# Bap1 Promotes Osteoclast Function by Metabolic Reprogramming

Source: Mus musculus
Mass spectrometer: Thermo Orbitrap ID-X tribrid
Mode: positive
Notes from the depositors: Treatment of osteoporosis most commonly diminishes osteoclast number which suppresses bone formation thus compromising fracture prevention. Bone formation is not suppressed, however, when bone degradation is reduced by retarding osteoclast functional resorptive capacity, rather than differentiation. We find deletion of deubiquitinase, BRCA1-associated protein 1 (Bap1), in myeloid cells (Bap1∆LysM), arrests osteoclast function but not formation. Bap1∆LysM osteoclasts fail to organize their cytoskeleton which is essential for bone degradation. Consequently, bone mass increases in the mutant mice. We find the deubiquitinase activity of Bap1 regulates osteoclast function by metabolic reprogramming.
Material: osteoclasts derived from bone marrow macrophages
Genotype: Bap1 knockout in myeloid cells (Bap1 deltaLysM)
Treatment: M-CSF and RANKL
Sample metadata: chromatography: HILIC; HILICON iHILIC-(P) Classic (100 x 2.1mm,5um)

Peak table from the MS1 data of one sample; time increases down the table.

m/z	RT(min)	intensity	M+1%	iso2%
234.185	4.76	2.1e4	-	-
871.077	4.76	1.9e4	-	-
343.042	4.76	1.8e4	-	-
90.055	4.76	1.8e4	-	-
249.070	4.76	1.6e4	-	-
338.342	4.76	1.1e4	-	-
525.558	4.76	7.0e3	-	-
339.048	4.79	1.1e5	-	-
604.065	4.79	3.9e4	-	-
873.075	4.79	3.5e4	-	-
557.053	4.79	2.9e4	-	-
394.049	4.79	2.4e4	-	-
174.185	4.79	1.8e4	-	-
505.048	4.79	1.7e4	-	-
346.038	4.79	1.5e4	-	-
870.079	4.79	1.3e4	-	-
131.081	4.79	8.4e3	-	-
341.045	4.82	5.5e4	-	-
366.549	4.82	5.4e4	-	-
234.041	4.82	4.5e4	-	-
714.397	4.82	2.6e4	-	-
304.150	4.82	2.6e4	-	-
236.038	4.82	1.5e4	-	-
178.107	4.85	1.5e5	5	-
742.907	4.85	6.8e4	67	-
375.188	4.85	2.1e4	-	-
224.059	4.85	2.0e4	-	-
231.145	4.85	1.9e4	-	-
318.166	4.85	1.3e4	-	-
348.177	4.85	8.3e3	-	-
203.139	4.88	1.1e5	-	-
112.051	4.88	9.8e4	-	-
289.049	4.88	8.1e4	-	-
153.041	4.88	7.0e4	-	-
432.238	4.88	5.4e4	-	-
553.298	4.88	4.9e4	-	-
203.103	4.88	4.7e4	-	-
141.113	4.88	2.7e4	-	-
135.030	4.88	2.6e4	-	-
220.118	4.88	2.6e4	-	-
334.161	4.88	2.4e4	-	-
117.068	4.88	1.4e4	-	-
151.096	4.88	1.4e4	-	-
144.102	4.88	9.4e3	-	-
98.984	4.91	1.7e5	-	-
146.081	4.91	1.1e5	-	-
320.164	4.91	9.2e4	-	-
350.102	4.91	7.1e4	-	-
555.278	4.91	6.3e4	-	-
306.081	4.91	6.2e4	-	-
194.084	4.91	6.0e4	-	-
110.071	4.91	4.0e4	-	-
156.102	4.91	3.5e4	-	-
153.054	4.91	3.5e4	-	-
109.076	4.91	3.3e4	-	-
348.170	4.91	2.2e4	-	-
429.764	4.91	2.1e4	-	-
194.118	4.91	1.9e4	-	-
156.077	4.91	1.9e4	-	-
338.184	4.91	1.8e4	-	-
285.096	4.91	1.7e4	-	-
178.123	4.91	1.2e4	-	-
132.066	4.94	9.5e4	-	-
100.076	4.94	6.1e4	-	-
597.853	4.94	5.3e4	71	-
171.096	4.94	5.1e4	-	-
114.055	4.94	4.1e4	-	-
190.107	4.94	3.9e4	-	-
290.135	4.94	2.2e4	-	-
127.123	4.94	2.0e4	-	-
425.177	4.97	1.4e5	-	-
652.041	4.97	5.8e4	79	-
125.071	4.97	5.8e4	-	-
259.092	4.97	4.7e4	-	-
343.203	4.97	2.3e4	-	-
196.073	5.00	1.4e5	-	-
264.108	5.00	1.0e5	-	-
178.071	5.00	9.0e4	-	-
143.082	5.00	8.4e4	-	-
489.303	5.00	8.1e4	-	-
178.050	5.00	6.7e4	-	-
202.180	5.00	5.2e4	-	-
152.071	5.00	4.5e4	-	-
158.092	5.00	2.7e4	-	-
521.201	5.00	2.5e4	-	-
106.065	5.00	2.5e4	-	-
196.060	5.02	1.7e5	-	-
167.034	5.02	1.5e5	-	-
179.034	5.02	1.3e5	-	-
173.479	5.02	1.2e5	-	-
557.341	5.02	1.1e5	-	-
238.071	5.02	9.8e4	-	-
229.155	5.02	8.8e4	-	-
413.177	5.02	7.9e4	-	-
627.206	5.02	7.6e4	-	-
531.408	5.02	7.5e4	-	-
327.140	5.02	5.8e4	-	-
318.300	5.02	5.8e4	-	-
220.064	5.02	5.1e4	-	-
184.060	5.02	5.0e4	-	-
336.109	5.02	4.8e4	-	-
150.055	5.02	4.5e4	-	-
77.528	5.02	4.3e4	-	-
124.076	5.02	4.2e4	-	-
77.528	5.02	4.2e4	-	-
172.060	5.02	4.1e4	-	-
262.129	5.02	4.0e4	-	-
68.523	5.02	3.9e4	-	-
806.569	5.02	3.9e4	-	-
68.523	5.02	3.8e4	-	-
96.044	5.02	3.8e4	-	-
355.171	5.02	3.8e4	-	-
166.050	5.02	3.7e4	-	-
110.060	5.02	3.2e4	-	-
226.071	5.02	3.0e4	-	-
430.277	5.02	3.0e4	-	-
120.044	5.02	2.9e4	-	-
73.025	5.02	2.8e4	-	-
168.066	5.02	2.7e4	-	-
128.071	5.02	2.5e4	-	-
276.065	5.02	2.3e4	-	-
98.060	5.02	1.9e4	-	-
116.107	5.02	1.8e4	-	-
173.477	5.05	1.3e5	-	-
414.087	5.05	7.3e4	-	-
154.050	5.05	4.8e4	-	-
300.089	5.05	4.5e4	-	-
314.085	5.05	2.3e4	-	-
133.063	5.05	2.2e4	-	-
144.066	5.05	2.1e4	-	-
332.331	5.08	1.2e5	-	-
372.142	5.08	1.1e5	-	-
391.212	5.08	1.0e5	-	-
760.585	5.08	9.4e4	-	-
725.379	5.08	9.0e4	120	-
808.585	5.08	8.6e4	-	-
732.554	5.08	8.3e4	-	-
359.240	5.08	8.2e4	-	-
163.110	5.08	7.5e4	-	-
782.569	5.08	7.2e4	-	-
176.093	5.08	6.3e4	-	-
783.572	5.08	6.2e4	43	-
248.113	5.08	6.2e4	-	-
194.139	5.08	5.8e4	-	-
786.600	5.08	5.7e4	-	-
758.569	5.08	5.6e4	-	-
472.289	5.08	4.7e4	57	-
138.066	5.08	2.2e4	-	-
126.055	5.08	2.1e4	-	-
91.029	5.11	9.4e4	-	-
102.091	5.11	9.2e4	-	-
474.267	5.11	7.6e4	-	-
166.058	5.11	7.5e4	-	-
103.039	5.11	6.4e4	-	-
162.120	5.11	4.7e4	-	-
331.234	5.11	4.7e4	-	-
84.081	5.11	3.3e4	-	-
137.082	5.11	3.1e4	-	-
162.124	5.11	2.9e4	-	-
454.182	5.11	2.4e4	-	-
433.748	5.11	2.1e4	-	-
162.118	5.13	1.2e5	-	-
166.107	5.13	1.1e5	-	-
447.172	5.13	9.6e4	-	-
103.054	5.13	3.5e4	-	-
121.065	5.13	3.3e4	-	-
127.073	5.13	3.2e4	-	-
542.330	5.13	3.1e4	-	-
744.387	5.13	2.9e4	193	-
415.224	5.13	2.8e4	-	-
582.325	5.13	2.0e4	-	-
167.048	5.16	1.5e5	-	-
415.211	5.16	9.7e4	-	-
417.246	5.16	7.8e4	-	-
348.179	5.16	6.4e4	48	-
432.238	5.16	6.4e4	-	-
226.180	5.16	3.5e4	-	-
148.097	5.16	3.3e4	-	-
111.067	5.16	2.3e4	-	-
691.353	5.16	2.0e4	-	-
636.840	5.16	1.7e4	-	-
141.114	5.16	1.5e4	-	-
145.134	5.16	1.4e4	-	-
678.291	5.19	1.6e5	70	-
450.750	5.19	5.8e4	53	-
284.080	5.19	4.3e4	-	-
322.107	5.19	4.0e4	-	-
284.184	5.19	3.2e4	-	-
239.139	5.19	3.1e4	-	-
383.218	5.19	1.8e4	-	-
107.060	5.19	1.7e4	-	-
257.150	5.19	1.3e4	-	-
286.059	5.19	1.1e4	-	-
550.291	5.19	9.9e3	-	-
418.718	5.22	1.2e5	51	-
149.027	5.22	8.0e4	-	-
677.243	5.22	5.9e4	54	-
191.048	5.22	5.5e4	-	-
189.087	5.22	4.8e4	-	-
733.427	5.22	4.7e4	90	-
